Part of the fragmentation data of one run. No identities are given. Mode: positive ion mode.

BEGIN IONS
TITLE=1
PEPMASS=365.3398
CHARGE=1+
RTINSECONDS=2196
137.1115 105
151.1499 118
165.1598 100
169.1394 121
179.1844 77
183.1544 133
193.2349 99
197.1648 174
207.1729 94
211.1757 185
225.2153 221
235.2835 77
239.2181 245
253.2039 217
267.2955 212
281.2412 300
291.3321 126
295.2899 195
309.3588 134
319.3584 297
329.3571 96
347.3831 999
END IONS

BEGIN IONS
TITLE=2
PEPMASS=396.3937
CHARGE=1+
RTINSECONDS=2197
97.1365 44
109.0983 92
130.0942 80
154.1391 94
191.1624 64
267.2067 40
281.0179 42
284.2733 62
315.2822 43
327.4036 55
336.4004 182
340.4205 105
351.4161 41
354.4108 456
360.4086 165
378.3791 999
379.4240 178
END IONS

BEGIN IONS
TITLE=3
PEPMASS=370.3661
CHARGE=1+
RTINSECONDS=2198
109.1009 47
314.1874 127
314.3408 84
324.3254 384
325.3287 175
340.3567 50
352.3565 999
370.3621 485
END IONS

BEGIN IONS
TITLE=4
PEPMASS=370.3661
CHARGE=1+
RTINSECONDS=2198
296.3181 49
314.3120 138
324.3544 54
325.3723 46
352.3670 999
353.3094 76
END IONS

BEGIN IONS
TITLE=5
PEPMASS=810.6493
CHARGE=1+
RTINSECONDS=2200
120.9654 52
184.0730 999
207.9976 452
227.1977 53
338.3410 62
339.2863 59
361.1934 45
417.2503 70
603.5325 121
625.5231 125
656.9846 40
END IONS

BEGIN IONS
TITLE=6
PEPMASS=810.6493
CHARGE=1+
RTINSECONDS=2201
338.3183 41
417.2214 150
473.2771 999
625.5182 155
END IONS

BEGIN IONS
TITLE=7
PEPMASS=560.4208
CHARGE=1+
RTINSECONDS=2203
123.1257 55
415.4220 51
417.3079 66
420.4045 73
430.3882 57
442.3043 55
444.5154 48
448.4172 55
473.3027 999
475.4356 144
476.3175 225
499.4213 49
500.4548 58
502.5420 59
504.3010 116
515.4011 270
524.3939 52
525.5299 59
541.5411 130
542.5547 448
543.4831 205
551.6316 83
END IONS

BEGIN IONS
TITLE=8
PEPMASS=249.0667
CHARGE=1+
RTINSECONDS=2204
109.1382 107
135.0846 55
163.1490 51
179.1400 84
189.1578 57
191.2438 75
193.0994 133
203.2082 115
207.2004 152
231.1750 999
231.7855 93
END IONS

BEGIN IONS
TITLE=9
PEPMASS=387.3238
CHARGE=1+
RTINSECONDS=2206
173.0957 208
201.1270 999
219.1375 74
387.3246 878
END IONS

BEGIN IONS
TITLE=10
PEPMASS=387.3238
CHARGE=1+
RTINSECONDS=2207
173.1048 85
201.1046 999
219.1302 115
331.2231 70
369.3657 249
370.3413 838
END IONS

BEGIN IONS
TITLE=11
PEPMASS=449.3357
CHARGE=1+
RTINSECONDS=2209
137.1495 41
151.1791 50
309.3150 45
371.3749 67
391.4529 67
393.2679 70
413.3515 95
431.3955 999
432.4455 58
END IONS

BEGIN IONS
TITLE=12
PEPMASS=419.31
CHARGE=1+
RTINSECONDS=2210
71.0757 104
99.1097 44
113.0886 143
127.0910 823
141.1476 180
149.0266 137
261.1931 215
275.1465 999
279.2375 58
289.1971 240
293.1218 375
307.2353 81
362.2064 84
363.2437 275
401.3690 138
END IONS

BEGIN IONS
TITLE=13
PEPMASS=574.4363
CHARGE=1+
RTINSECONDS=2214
227.2699 723
228.2245 297
255.2105 999
256.2812 415
318.2432 76
427.2534 180
455.4093 94
461.2884 119
462.3141 158
473.2797 143
485.4601 78
515.3812 110
516.5154 248
517.3868 133
518.6569 688
529.3272 165
539.3573 148
542.5978 110
555.5158 244
556.4993 919
557.4147 422
565.4617 342
END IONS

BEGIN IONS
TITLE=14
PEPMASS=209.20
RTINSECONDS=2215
139.1657 75
149.0787 788
153.1844 52
167.0410 394
191.0384 999
END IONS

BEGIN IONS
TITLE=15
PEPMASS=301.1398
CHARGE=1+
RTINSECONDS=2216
140.1430 7
203.1435 6
240.2317 15
245.0775 12
272.2576 139
273.2608 45
282.3148 32
283.3220 7
301.1400 999
END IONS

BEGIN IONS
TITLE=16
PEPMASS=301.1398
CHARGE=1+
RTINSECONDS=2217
87.9969 79
121.0963 101
149.1941 74
151.0204 138
155.1229 83
175.2232 252
183.1965 87
189.1159 133
203.0451 161
222.1227 106
223.0681 165
225.2660 99
226.9873 291
241.1549 206
245.1419 214
255.2043 297
259.3205 287
264.2919 287
272.2702 897
273.3252 572
282.3445 817
283.2617 999
END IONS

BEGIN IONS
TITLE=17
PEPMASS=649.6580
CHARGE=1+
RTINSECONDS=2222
312.3091 999
338.3361 335
593.3476 44
631.5897 66
END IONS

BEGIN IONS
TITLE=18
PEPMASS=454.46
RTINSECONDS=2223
394.3232 62
419.4461 44
436.5127 300
437.3631 999
END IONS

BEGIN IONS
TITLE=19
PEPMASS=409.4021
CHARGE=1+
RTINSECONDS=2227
95.0851 503
97.1008 539
99.0800 92
109.1009 921
111.1165 597
121.1010 125
123.1166 999
125.1321 288
127.1115 122
135.1164 117
137.1324 511
149.1325 171
151.1479 592
163.1482 153
165.1636 308
177.1637 123
179.1794 98
191.1793 175
193.1947 101
205.1949 87
352.3561 79
391.3918 174
END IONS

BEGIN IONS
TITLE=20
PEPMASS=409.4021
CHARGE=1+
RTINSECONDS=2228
95.1118 57
97.0779 67
109.1505 99
123.1272 125
125.1314 92
137.1626 66
139.1040 44
151.1420 182
165.1596 95
179.1205 57
207.2015 68
225.1934 42
365.3455 50
373.3993 189
391.3559 999
392.0479 80
END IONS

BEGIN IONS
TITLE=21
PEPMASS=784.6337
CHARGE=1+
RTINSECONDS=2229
120.9662 59
184.0731 999
207.9980 303
312.3253 91
361.1921 677
417.2542 638
473.3162 191
577.5153 89
599.5046 49
END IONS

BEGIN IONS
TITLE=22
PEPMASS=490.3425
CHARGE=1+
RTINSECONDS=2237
321.1243 105
322.1267 174
377.1875 394
378.1902 999
434.2525 286
END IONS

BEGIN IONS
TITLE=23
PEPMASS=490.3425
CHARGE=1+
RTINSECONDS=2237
378.1978 88
432.4729 46
433.2442 151
434.2145 999
472.3894 162
473.3009 157
END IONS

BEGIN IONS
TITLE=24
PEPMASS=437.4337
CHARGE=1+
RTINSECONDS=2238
95.0851 448
97.1007 683
109.1009 999
111.1165 709
121.1009 58
123.1166 767
125.1322 307
127.1115 190
135.1168 63
137.1323 526
139.1478 81
149.1322 192
151.1478 696
163.1476 69
165.1635 238
177.1637 67
179.1793 122
191.1793 219
193.1945 128
207.2100 49
233.2257 74
419.3887 59
END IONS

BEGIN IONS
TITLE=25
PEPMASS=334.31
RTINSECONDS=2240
71.1037 11
97.1024 39
115.1374 11
126.1062 14
134.0877 16
167.1396 9
191.1792 10
200.2010 9
208.2174 23
218.2054 36
231.1285 24
243.1488 22
246.2596 18
249.2838 15
250.2656 29
264.3112 23
278.1920 11
299.2803 11
301.3632 9
316.3765 105
317.1427 61
334.3065 999
END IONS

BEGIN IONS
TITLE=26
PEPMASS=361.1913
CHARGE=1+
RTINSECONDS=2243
249.0672 225
305.1296 814
361.1923 999
END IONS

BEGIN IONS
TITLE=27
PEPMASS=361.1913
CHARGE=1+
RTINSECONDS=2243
175.1018 48
305.1208 999
END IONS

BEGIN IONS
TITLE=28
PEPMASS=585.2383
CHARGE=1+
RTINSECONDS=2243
211.2385 242
340.0323 144
475.3563 44
529.2577 71
567.3198 255
568.1961 999
END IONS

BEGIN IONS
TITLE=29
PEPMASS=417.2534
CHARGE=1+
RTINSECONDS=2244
305.1295 260
361.1920 999
417.2545 119
END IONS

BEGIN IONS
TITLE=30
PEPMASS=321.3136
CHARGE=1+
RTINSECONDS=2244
93.0695 37
95.0851 244
97.0644 54
97.1007 263
107.0852 48
109.1009 219
111.0801 68
111.1165 160
121.1009 107
123.1166 132
125.0958 38
125.1322 46
135.1166 141
137.1322 68
139.1115 28
149.1323 103
151.1479 42
163.1479 59
177.1636 37
265.0620 51
303.3043 285
321.3141 999
END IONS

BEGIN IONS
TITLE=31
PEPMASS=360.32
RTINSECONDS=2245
249.0673 31
305.1292 228
360.3232 999
END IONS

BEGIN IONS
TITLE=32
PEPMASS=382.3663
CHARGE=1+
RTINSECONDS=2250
284.3497 292
310.3157 124
323.3737 275
340.3700 201
354.3856 999
364.3948 603
365.3485 121
END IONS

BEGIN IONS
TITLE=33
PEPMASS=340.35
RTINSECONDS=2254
284.2998 44
304.3040 97
305.2973 461
322.3222 178
323.3230 999
END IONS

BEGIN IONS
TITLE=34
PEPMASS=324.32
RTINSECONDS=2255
83.0771 99
125.0985 105
139.1739 53
156.1104 42
212.1740 113
226.2485 180
242.1596 80
254.2453 218
262.1316 42
268.3174 95
279.1311 999
282.3311 133
289.2867 41
306.2423 404
307.3224 158
END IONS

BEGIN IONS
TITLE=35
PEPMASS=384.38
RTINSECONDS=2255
298.3097 64
323.3302 999
366.3721 109
384.3833 293
END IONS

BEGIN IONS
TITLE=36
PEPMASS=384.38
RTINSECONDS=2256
323.3717 999
366.4289 391
367.4154 102
END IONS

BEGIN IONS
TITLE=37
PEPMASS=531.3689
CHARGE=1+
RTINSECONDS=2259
124.0852 77
188.1890 83
227.2835 159
229.1617 50
279.3138 43
293.2101 44
334.7959 50
349.2267 58
407.4643 53
415.4446 51
421.7685 50
443.4179 147
449.4424 96
471.2488 172
473.4394 168
475.3197 444
486.4666 97
487.4623 67
489.5760 59
495.5465 43
513.5215 999
514.4190 251
END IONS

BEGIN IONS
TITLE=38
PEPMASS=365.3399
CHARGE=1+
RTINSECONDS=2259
95.0850 607
97.1007 363
109.1008 973
111.1164 282
113.0593 999
123.0802 369
123.1166 942
127.0751 346
137.0958 350
137.1323 854
141.0908 301
151.1115 339
151.1479 679
155.1065 382
165.1272 271
165.1634 313
169.1223 235
179.1428 265
179.1791 247
183.1380 209
347.3304 404
365.3398 745
END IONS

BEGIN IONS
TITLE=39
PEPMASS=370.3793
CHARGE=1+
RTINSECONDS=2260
310.3109 46
310.3465 119
314.1877 203
324.3258 202
325.3289 239
340.3566 64
352.3570 999
END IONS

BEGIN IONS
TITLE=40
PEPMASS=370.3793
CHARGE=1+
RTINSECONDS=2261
314.2113 160
335.4142 58
352.3821 999
353.4018 139
END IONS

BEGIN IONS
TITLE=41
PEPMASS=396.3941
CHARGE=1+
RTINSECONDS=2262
111.1477 59
112.1224 49
125.1065 42
130.1435 63
151.1758 43
298.3293 50
312.3899 90
323.3720 496
324.4010 83
336.4019 153
338.4170 104
350.4252 119
354.4068 283
361.4445 57
364.4323 44
366.3341 48
378.3666 999
379.2907 196
END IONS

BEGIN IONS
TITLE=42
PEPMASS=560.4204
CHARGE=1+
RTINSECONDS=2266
203.1196 49
239.2268 50
308.3283 51
407.4201 59
460.4904 42
473.2869 999
474.1638 58
476.3803 40
499.5318 44
501.4817 61
502.5806 95
503.2933 40
504.4658 141
515.4286 99
517.4713 54
523.5421 42
525.4304 82
541.5713 152
542.5311 339
543.3699 277
END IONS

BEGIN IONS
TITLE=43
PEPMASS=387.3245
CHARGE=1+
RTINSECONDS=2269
173.1048 87
201.1140 999
219.0955 76
331.1848 109
352.1819 48
369.3652 110
370.3574 366
END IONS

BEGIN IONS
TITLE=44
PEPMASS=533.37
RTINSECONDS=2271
196.2001 69
403.3024 68
421.1755 68
431.4941 55
459.5258 130
473.4802 999
474.3667 838
475.5764 237
477.3788 116
487.4208 57
489.4064 61
498.4476 43
501.4411 43
514.5790 102
515.4962 802
516.4526 174
524.8485 49
END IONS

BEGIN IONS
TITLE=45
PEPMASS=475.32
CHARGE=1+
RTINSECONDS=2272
306.1326 57
307.1360 48
361.1919 123
362.1955 681
363.1982 999
418.2576 154
419.2608 517
475.3246 127
END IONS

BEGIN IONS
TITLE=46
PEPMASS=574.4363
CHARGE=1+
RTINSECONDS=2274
227.2723 165
255.1447 73
256.0244 104
427.3163 183
472.4933 77
473.3664 570
475.2778 214
493.4131 76
511.2141 96
516.4958 340
517.4965 226
518.3324 438
519.0177 264
529.4357 243
537.4182 115
539.3903 314
542.5496 86
545.6682 74
555.5494 561
556.5001 999
557.4023 507
565.4208 105
END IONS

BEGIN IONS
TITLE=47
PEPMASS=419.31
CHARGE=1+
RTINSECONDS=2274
149.0230 864
306.1324 127
307.1350 143
362.1954 306
363.1979 999
END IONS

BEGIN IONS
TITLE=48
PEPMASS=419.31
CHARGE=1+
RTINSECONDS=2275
85.0934 230
127.0851 690
141.1283 93
148.9693 225
167.0542 44
261.0681 166
275.1607 999
289.0913 154
293.1758 248
307.1954 44
361.4379 56
362.2224 276
363.1701 920
401.3275 152
END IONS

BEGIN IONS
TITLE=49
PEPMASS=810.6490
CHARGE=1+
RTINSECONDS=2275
120.9659 113
184.0729 999
185.0752 45
207.9977 587
312.3250 134
338.3410 146
339.2871 53
361.1905 90
603.5297 176
625.5156 217
END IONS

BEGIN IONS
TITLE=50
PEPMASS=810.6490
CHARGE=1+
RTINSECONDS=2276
417.2682 135
473.3260 999
499.3889 102
625.5997 95
END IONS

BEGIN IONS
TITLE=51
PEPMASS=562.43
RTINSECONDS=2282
180.9951 47
329.0785 132
406.2319 51
467.2326 752
474.4235 71
475.3478 100
476.3065 105
484.1960 65
501.5556 46
503.5771 86
504.4882 141
506.3981 177
507.3237 72
516.5559 64
520.5630 51
526.5014 87
527.3223 107
534.6806 59
535.4344 46
543.5891 96
544.5299 999
545.3580 235
END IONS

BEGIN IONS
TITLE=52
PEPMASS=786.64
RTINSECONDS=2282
171.1376 109
184.0729 999
227.2002 280
228.2035 67
309.2784 55
314.3410 159
601.5173 72
END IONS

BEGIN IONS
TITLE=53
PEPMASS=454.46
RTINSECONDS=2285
394.3770 83
419.4502 46
422.4813 48
436.4260 248
437.4082 999
END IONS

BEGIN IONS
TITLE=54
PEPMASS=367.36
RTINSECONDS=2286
123.1638 81
137.1596 54
149.1791 53
165.1296 51
167.2121 46
191.1673 70
193.1789 52
199.1433 50
213.1580 60
227.2245 60
255.3171 95
283.3091 128
292.9948 44
297.3204 76
311.2549 157
331.3601 221
349.3603 999
350.3494 56
END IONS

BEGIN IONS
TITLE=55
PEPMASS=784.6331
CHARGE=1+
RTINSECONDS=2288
120.9660 51
184.0729 999
207.9975 310
361.1915 339
417.2541 342
473.3155 102
577.5184 90
END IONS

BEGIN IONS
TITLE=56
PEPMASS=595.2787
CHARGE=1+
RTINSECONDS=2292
239.2413 374
322.0204 338
539.3375 278
576.5273 116
577.7205 372
578.3560 999
END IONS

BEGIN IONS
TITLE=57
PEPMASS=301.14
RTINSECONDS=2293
115.0503 5
140.1408 6
240.2325 18
245.0767 11
282.3134 15
283.1161 6
283.1663 6
283.3222 6
301.1402 999
END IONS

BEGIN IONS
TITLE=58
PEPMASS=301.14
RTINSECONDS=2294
149.1839 197
161.1793 166
169.1757 107
173.1637 83
177.1324 108
179.1863 176
189.7852 103
197.0159 92
203.2148 149
213.0095 223
217.2476 334
227.1588 252
229.0144 138
241.2048 223
243.0699 239
245.2182 263
245.9104 112
254.1735 214
273.2829 171
282.3273 624
283.2914 999
284.2490 833
END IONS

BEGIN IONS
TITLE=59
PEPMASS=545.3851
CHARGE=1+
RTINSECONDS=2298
123.0852 47
415.3846 45
432.5127 92
433.4078 94
457.4980 52
471.4209 107
482.4277 78
487.7404 127
488.4972 133
489.3108 999
499.4706 130
500.3811 757
510.4312 57
526.9016 97
527.5168 696
528.3970 122
END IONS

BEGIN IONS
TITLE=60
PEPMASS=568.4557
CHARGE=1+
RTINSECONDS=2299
123.1165 180
311.2936 97
368.3513 999
394.3672 47
568.4550 308
END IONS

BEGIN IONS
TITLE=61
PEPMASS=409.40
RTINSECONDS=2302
95.0752 46
123.0818 122
125.1075 60
151.1501 161
191.2313 58
193.2479 45
225.2150 43
233.1165 40
349.3340 63
353.4055 53
365.3697 57
391.4342 999
409.4041 106
END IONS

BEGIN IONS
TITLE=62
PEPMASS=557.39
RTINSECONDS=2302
151.1467 41
199.1706 55
295.1447 112
373.3271 47
445.2502 538
483.3006 52
501.3114 999
END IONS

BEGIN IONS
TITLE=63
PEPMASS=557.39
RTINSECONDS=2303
445.1329 106
497.5294 41
499.2824 44
501.2652 999
501.8680 68
521.3300 57
522.5034 41
538.5229 43
539.4756 430
540.4142 189
549.3031 80
END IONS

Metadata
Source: Homo sapiens
Mass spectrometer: LTQ Orbitrap Velos
Sample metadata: method: lipidomics, positive mode, HSS T3 column, LTQ Orbitrap Velos; treatment: icMERS-CoV infection; extract: MPLEx chloroform phase (lipids); material: primary human microvascular endothelial cells; time: 36 h
Dataset: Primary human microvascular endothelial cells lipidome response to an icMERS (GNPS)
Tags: omics, lipidomics, MERS-CoV
Accession: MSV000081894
